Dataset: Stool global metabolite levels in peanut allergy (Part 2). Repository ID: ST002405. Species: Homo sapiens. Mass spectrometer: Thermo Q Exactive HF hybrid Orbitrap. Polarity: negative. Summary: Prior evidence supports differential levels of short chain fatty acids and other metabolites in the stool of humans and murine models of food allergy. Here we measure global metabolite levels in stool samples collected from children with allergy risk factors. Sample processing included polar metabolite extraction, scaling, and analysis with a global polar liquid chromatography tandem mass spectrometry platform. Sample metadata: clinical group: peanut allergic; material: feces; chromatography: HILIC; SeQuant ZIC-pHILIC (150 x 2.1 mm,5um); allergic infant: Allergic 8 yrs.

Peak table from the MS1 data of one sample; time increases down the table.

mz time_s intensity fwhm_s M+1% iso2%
248.0966 736 9.0e4 14 - -
174.1301 736 8.5e4 6 - -
222.0766 736 5.9e4 11 - -
275.0381 736 4.7e4 9 - -
174.0462 737 1.3e5 9 - -
117.0348 739 1.2e5 20 - -
166.0537 739 1.1e5 25 - -
103.0391 739 9.3e4 15 - -
314.0971 739 8.1e4 11 - -
119.0337 739 7.9e4 16 - -
129.0548 739 7.7e4 6 - -
303.0179 739 6.9e4 21 - -
77.9401 739 5.7e4 14 - -
118.0443 740 2.2e5 13 - -
196.0697 740 2.2e5 15 - -
349.1836 740 2.0e5 11 - -
114.0551 740 1.2e5 16 - -
490.1492 740 1.1e5 13 - -
71.0127 740 9.9e4 14 - -
175.0848 740 8.9e4 10 - -
123.9011 740 7.8e4 22 - -
516.2043 741 2.8e5 15 32 -
292.1148 741 1.7e5 7 - -
174.1287 741 1.3e5 8 - -
115.0756 741 1.2e5 35 - -
74.9926 741 1.0e5 24 - -
73.0395 741 9.4e4 11 - -
175.0241 743 2.1e5 20 - -
121.0283 743 1.6e5 15 - -
246.1454 743 1.3e5 7 - -
201.0011 743 1.0e5 15 - -
97.0284 743 9.6e4 12 - -
73.0170 743 8.7e4 16 - -
95.9788 743 6.9e4 8 - -
107.8787 743 6.2e4 13 - -
459.1351 744 2.9e5 13 - -
242.1508 744 1.5e5 75 - -
116.7421 744 1.2e5 9 - -
77.9414 744 1.0e5 11 - -
334.1254 744 1.0e5 10 - -
96.2239 744 1.0e5 9 - -
107.8772 744 9.3e4 7 - -
86.3617 744 8.5e4 7 - -
184.4755 744 8.3e4 7 - -
86.3630 744 4.4e4 12 - -
117.9983 745 2.1e5 13 - -
117.2955 745 1.2e5 9 - -
103.0391 745 9.8e4 7 - -
112.0394 745 9.4e4 12 - -
111.0192 745 9.2e4 9 - -
107.8744 745 6.9e4 9 - -
220.1783 747 1.4e5 89 - -
243.0483 747 1.2e5 26 - -
174.9853 747 7.8e4 11 - -
77.9422 747 6.7e4 16 - -
113.0235 748 2.4e5 80 - -
80.0106 748 9.2e4 27 - -
143.0704 748 9.1e4 13 - -
98.9658 748 7.6e4 10 - -
263.0773 749 1.4e5 12 - -
471.1354 749 1.4e5 36 - -
110.9843 749 9.3e4 9 - -
159.0653 749 6.3e4 20 - -
230.0124 749 5.8e4 12 - -
244.1411 749 5.3e4 20 - -
143.0343 751 1.5e5 17 - -
164.0709 751 8.2e4 5 - -
116.0345 751 8.2e4 9 - -
128.0345 751 7.9e4 8 - -
270.1569 751 6.7e4 35 - -
172.9764 751 5.8e4 16 - -
75.0076 751 5.1e4 13 - -
221.0662 752 1.5e5 20 - -
121.0286 752 1.3e5 25 - -
71.0127 752 1.0e5 6 - -
146.0563 752 6.4e4 13 - -
404.1042 753 2.9e5 38 14 -
95.9791 753 6.5e4 26 - -
89.0384 753 6.3e4 9 - -
323.0981 753 5.8e4 15 - -
103.9979 753 5.0e4 12 - -
191.0552 753 4.5e4 9 - -
101.0597 754 8.7e4 24 - -
117.0543 754 7.1e4 23 - -
123.9011 754 5.8e4 7 - -
115.0391 754 5.4e4 32 - -
82.5025 754 5.3e4 18 - -
172.0245 754 5.3e4 18 - -
216.1349 756 1.9e5 14 - -
274.1043 756 1.8e5 13 16 -
221.9717 756 1.7e5 16 - -
535.1518 756 1.3e5 37 - -
74.0237 756 1.1e5 27 - -
103.0504 756 7.1e4 10 - -
98.9660 756 5.6e4 15 - -
125.0238 756 5.6e4 20 - -
157.0139 756 5.6e4 9 - -
116.0347 756 5.3e4 7 - -
129.0550 756 4.8e4 25 - -
631.1726 756 4.7e4 10 - -
186.0401 757 9.0e4 15 - -
71.0127 757 8.7e4 27 - -
128.0345 757 4.7e4 14 - -
74.9926 758 8.8e4 14 - -
89.0084 758 5.9e4 12 - -
203.0668 760 3.0e5 29 - -
142.0503 760 1.2e5 15 - -
189.0515 760 7.8e4 13 - -
171.0405 760 7.1e4 18 - -
167.9966 760 6.9e4 12 - -
218.0124 760 5.0e4 11 - -
192.0510 760 4.8e4 23 - -
189.0508 761 7.0e4 12 - -
105.9350 761 5.3e4 25 - -
164.0711 761 4.4e4 11 - -
121.0287 762 1.2e5 30 - -
134.9604 762 6.0e4 12 - -
305.0336 764 1.4e5 18 14 -
115.0756 764 7.9e4 24 - -
89.0384 765 6.2e4 22 - -
220.1789 765 5.6e4 12 - -
143.0709 765 5.2e4 27 - -
144.9818 766 8.6e4 13 - -
89.0079 766 5.4e4 12 - -
175.0243 767 1.7e5 16 - -
144.0148 767 9.8e4 13 - -
166.0538 767 8.7e4 20 - -
289.0387 767 5.9e4 21 - -
166.9571 767 5.8e4 8 - -
85.0284 767 5.4e4 60 - -
259.0127 769 2.4e5 32 - -
192.9872 769 9.0e4 5 - -
144.0153 769 8.2e4 15 - -
114.0552 769 6.3e4 8 - -
74.9926 770 1.2e5 14 11 -
91.0389 770 6.5e4 39 - -
273.1566 771 5.1e4 13 - -
340.1247 773 1.4e5 16 - -
117.0549 773 8.4e4 23 - -
156.9425 773 4.6e4 24 - -
103.0213 774 2.5e5 6 - -
102.9834 774 2.3e5 7 - -
239.0164 774 9.0e4 15 - -
111.0191 774 7.9e4 6 - -
95.9791 774 7.3e4 27 - -
306.9989 774 5.1e4 13 - -
389.1239 776 2.2e5 18 21 -
247.0305 776 1.4e5 13 - -
118.0501 777 4.7e4 23 - -
192.9860 778 1.1e5 13 - -
194.0577 778 1.1e5 21 28 -
114.0551 778 7.3e4 18 - -
89.0081 778 5.9e4 17 - -
297.0462 778 5.4e4 15 - -
103.0212 780 2.1e5 6 - -
115.0756 780 1.0e5 23 - -
118.0219 780 5.1e4 9 - -
219.0618 781 2.0e5 15 7 -
193.0826 781 1.4e5 9 - -
133.0405 781 1.0e5 6 - -
148.9907 781 9.0e4 14 - -
283.0667 783 8.6e4 15 14 -
603.1780 783 4.7e4 28 34 -
111.0191 784 9.3e4 29 - -
105.9350 784 4.9e4 18 - -
216.0508 785 1.2e5 15 - -
166.0536 785 7.8e4 10 - -
247.0455 785 5.2e4 15 - -
262.0566 785 4.9e4 14 - -
260.0886 787 9.4e4 41 - -
123.9013 787 5.1e4 13 - -
163.0240 788 8.6e4 16 - -
232.1297 788 8.0e4 16 - -
104.0061 788 5.8e4 4 - -
129.0550 788 4.9e4 42 - -
71.0127 789 1.5e5 10 - -
193.0840 789 1.3e5 22 - -
200.9857 789 1.3e5 14 - -
166.0536 789 8.9e4 9 - -
132.6499 789 8.5e4 10 - -
133.3781 789 7.9e4 11 - -
175.0244 789 7.8e4 17 - -
89.0386 789 6.5e4 16 - -
72.9920 789 6.1e4 12 - -
235.0455 791 2.9e5 20 11 -
327.0565 791 2.0e5 14 14 -
503.1616 791 9.7e4 40 - -
409.0598 791 8.3e4 39 12 -
164.0710 791 5.7e4 30 - -
148.0431 791 5.1e4 26 - -
74.9926 792 1.3e5 7 - -
163.0243 792 7.4e4 14 - -
263.1245 792 4.8e4 33 - -
288.1311 792 4.7e4 14 19 -
154.9955 793 1.0e5 18 - -
192.9851 793 9.8e4 10 - -
91.0388 793 7.0e4 9 - -
98.0239 793 5.9e4 8 - -
118.0500 793 4.7e4 12 - -
230.1255 794 1.7e5 18 11 -
131.0343 794 1.5e5 36 - -
90.0267 794 7.9e4 59 - -
98.0237 794 5.8e4 34 - -
98.9657 794 4.9e4 17 - -
132.0297 795 5.2e4 18 - -
387.0779 797 1.2e5 39 - -
230.9965 797 8.9e4 16 - -
260.1249 797 8.6e4 17 - -
143.0706 797 5.9e4 40 - -
105.9350 797 5.0e4 24 - -
128.0346 797 4.4e4 34 - -
195.0389 798 1.2e5 52 - -
117.0549 798 8.9e4 30 - -
122.0239 798 7.4e4 10 - -
165.0187 798 6.4e4 18 - -
87.0077 798 5.9e4 28 - -
133.0403 799 3.1e5 7 - -
143.1071 799 1.6e5 211 - -
134.9603 799 6.3e4 49 - -
89.0084 801 6.5e4 24 - -
325.0714 801 6.4e4 19 - -
215.0169 802 2.2e5 47 - -
302.1468 802 8.6e4 16 - -
174.9854 802 5.8e4 57 - -
95.9791 803 6.5e4 27 - -
80.0107 804 7.0e4 51 - -
175.0244 804 5.0e4 19 - -
145.0136 804 4.5e4 8 - -
71.0127 806 8.1e4 12 - -
122.0240 806 5.0e4 21 - -
92.0206 807 5.3e4 9 - -
115.0756 808 8.4e4 15 - -
111.0191 808 7.8e4 8 - -
91.0389 808 5.1e4 15 - -
274.1408 809 2.9e5 14 - -
193.0835 809 1.3e5 18 - -
117.0548 809 9.6e4 10 - -
239.0128 809 7.9e4 14 - -
114.0552 809 7.3e4 19 - -
123.9014 809 4.4e4 10 - -
217.1190 811 1.3e5 16 13 -
129.0551 811 5.1e4 40 - -
217.0348 811 4.9e4 16 - -
182.0122 811 4.7e4 15 - -
245.1253 812 1.4e5 14 9 13
185.0087 812 1.1e5 14 - -
152.9508 812 6.5e4 16 - -
153.0195 813 9.2e4 14 - -
287.0520 814 1.2e5 16 12 -
95.9791 814 6.9e4 20 - -
103.0028 814 6.2e4 13 - -
98.9659 814 5.7e4 55 - -
117.0549 816 9.7e4 77 - -
128.0346 816 9.6e4 23 - -
174.9677 816 6.3e4 11 - -
164.0712 816 5.4e4 37 - -
123.9014 816 4.5e4 6 - -
191.0192 817 5.0e4 19 - -
182.9964 818 7.8e4 16 - -
91.0389 818 5.5e4 16 - -
92.0206 818 4.9e4 16 - -
176.0711 818 4.7e4 83 - -
111.0192 819 7.8e4 34 - -
295.0670 819 5.6e4 15 - -
457.1198 821 1.3e5 39 17 -
143.0344 821 5.7e4 16 - -
105.9351 822 4.4e4 8 - -
121.0287 823 1.4e5 48 - -
115.0756 823 9.1e4 45 - -
114.0552 823 6.1e4 19 - -
146.0452 823 4.8e4 20 - -
101.0598 824 9.4e4 88 - -
193.0845 824 6.1e4 5 - -
171.1383 824 6.1e4 71 12 -
140.9650 824 4.5e4 15 - -
89.0081 827 5.9e4 19 - -
131.0343 828 8.8e4 41 7 -
317.1464 828 7.4e4 15 13 -
244.1665 828 4.8e4 22 - -
87.0078 831 5.5e4 27 - -
132.0296 832 6.6e4 29 - -
122.9668 833 6.8e4 20 - -
175.0356 835 1.5e5 12 4 -
92.0206 835 4.6e4 19 - -
199.9688 836 5.7e4 15 - -
105.9351 837 4.9e4 13 - -
114.0552 838 4.9e4 8 - -
134.9605 841 4.8e4 18 - -
246.9916 844 5.7e4 17 11 -
143.0344 844 4.5e4 13 - -
275.0886 845 4.4e4 13 7 -
134.9605 846 4.9e4 9 - -
589.1621 849 5.8e4 37 - -
114.0552 849 4.5e4 20 - -
105.9351 850 4.3e4 13 - -
122.9668 851 1.0e5 39 - -
111.0192 851 7.2e4 33 - -
276.0723 851 4.5e4 15 - -
203.0557 853 2.4e5 11 5 -
98.9659 853 4.8e4 28 - -
230.9966 853 4.8e4 16 - -
113.0236 855 6.0e4 39 - -
134.9604 855 5.2e4 5 - -
203.1034 857 1.8e5 12 5 -
89.0080 857 5.5e4 8 - -
156.9425 860 7.3e4 76 - -
87.0078 860 6.7e4 66 - -
307.1510 860 4.6e4 32 16 -
171.1385 861 5.2e4 32 - -
92.0207 862 4.5e4 29 - -
168.9807 865 1.4e5 11 - -
166.9569 865 1.3e5 73 - -
129.9993 865 1.2e5 12 - -
188.9389 866 1.0e5 61 - -
259.0129 866 9.6e4 54 - -
91.0389 866 6.4e4 64 - -
162.9596 866 4.7e4 42 - -
105.9351 866 4.4e4 25 - -
154.0140 868 2.1e5 14 4 -
140.9649 868 6.3e4 63 13 -
286.0026 868 4.7e4 16 12 -
115.0756 870 9.7e4 23 - -
129.9994 870 7.6e4 7 - -
114.0553 870 4.9e4 43 - -
172.9575 872 1.1e5 66 - -
131.0343 873 6.5e4 21 - -
121.0287 874 1.4e5 62 6 -
277.1404 878 1.6e5 28 10 -
146.9653 878 8.4e4 39 - -
246.0616 883 6.8e4 16 - -
122.9668 886 1.0e5 25 - -
115.0756 886 9.0e4 8 - -
169.0138 886 6.5e4 17 - -
235.9533 886 6.0e4 34 - -
134.9605 886 5.2e4 26 - -
98.9549 890 7.1e4 4 - -
92.0205 890 5.9e4 82 - -
261.0728 891 1.3e5 14 8 -
96.9422 893 8.9e4 6 - -
111.0191 893 5.2e4 14 - -
113.0236 894 4.8e4 18 - -
93.0003 894 4.7e4 19 - -
89.0381 894 4.6e4 17 - -
96.9416 895 1.7e5 4 - -
131.0343 896 6.3e4 19 - -
136.9393 898 5.0e4 11 - -
176.0710 898 4.5e4 24 - -
93.0003 898 4.5e4 26 - -
195.9262 899 8.6e4 9 - -
238.8911 899 7.7e4 16 - -
314.8764 899 6.1e4 10 - -
117.0549 899 6.0e4 14 - -
105.9350 899 5.1e4 9 - -
236.9374 899 4.8e4 8 - -
136.9396 899 4.8e4 9 - -
239.0555 899 4.6e4 15 - -
336.8589 900 9.7e4 11 - -
97.9585 900 5.2e4 11 - -
171.1385 900 4.7e4 43 - -
174.9368 901 1.9e5 13 - -
96.9767 901 1.8e5 7 - -
318.9973 901 1.8e5 11 8 3
111.0191 901 5.8e4 11 - -
152.9170 901 5.5e4 14 - -
168.9630 903 2.2e5 11 - -
101.0598 903 8.7e4 24 - -
180.9417 903 6.3e4 16 - -
258.9916 903 5.7e4 36 10 -
270.9252 903 5.6e4 13 - -
260.8732 903 4.8e4 18 - -
221.0298 904 1.4e5 9 8 -
158.9339 904 1.1e5 25 - -
98.9657 904 4.5e4 11 - -
173.0086 905 6.9e4 10 - -
133.0136 905 6.1e4 29 - -
189.0400 906 2.1e5 6 - -
89.0083 906 6.4e4 19 - -
224.9060 906 5.9e4 28 - -
111.0191 912 6.4e4 11 - -
114.0551 913 4.7e4 17 - -
261.0075 914 3.1e5 21 - -
140.9650 914 6.4e4 26 - -
89.0386 914 6.1e4 17 - -
351.0567 915 2.0e5 17 12 4
87.0077 917 8.5e4 42 - -
172.9575 917 6.6e4 12 - -
174.9832 917 6.3e4 8 - -
98.9658 918 4.7e4 21 - -
166.9569 919 1.2e5 16 - -
117.0548 919 6.3e4 26 - -
205.0349 921 1.0e5 13 9 -
101.0598 921 9.5e4 156 - -
197.0062 921 5.3e4 12 - -
174.9821 922 9.8e4 9 6 -
111.0192 922 6.4e4 13 - -
113.0235 922 6.1e4 13 - -
121.0287 923 1.5e5 57 - -
191.0191 923 1.3e5 17 6 -
171.1386 923 5.1e4 30 - -
131.0343 924 7.4e4 25 - -
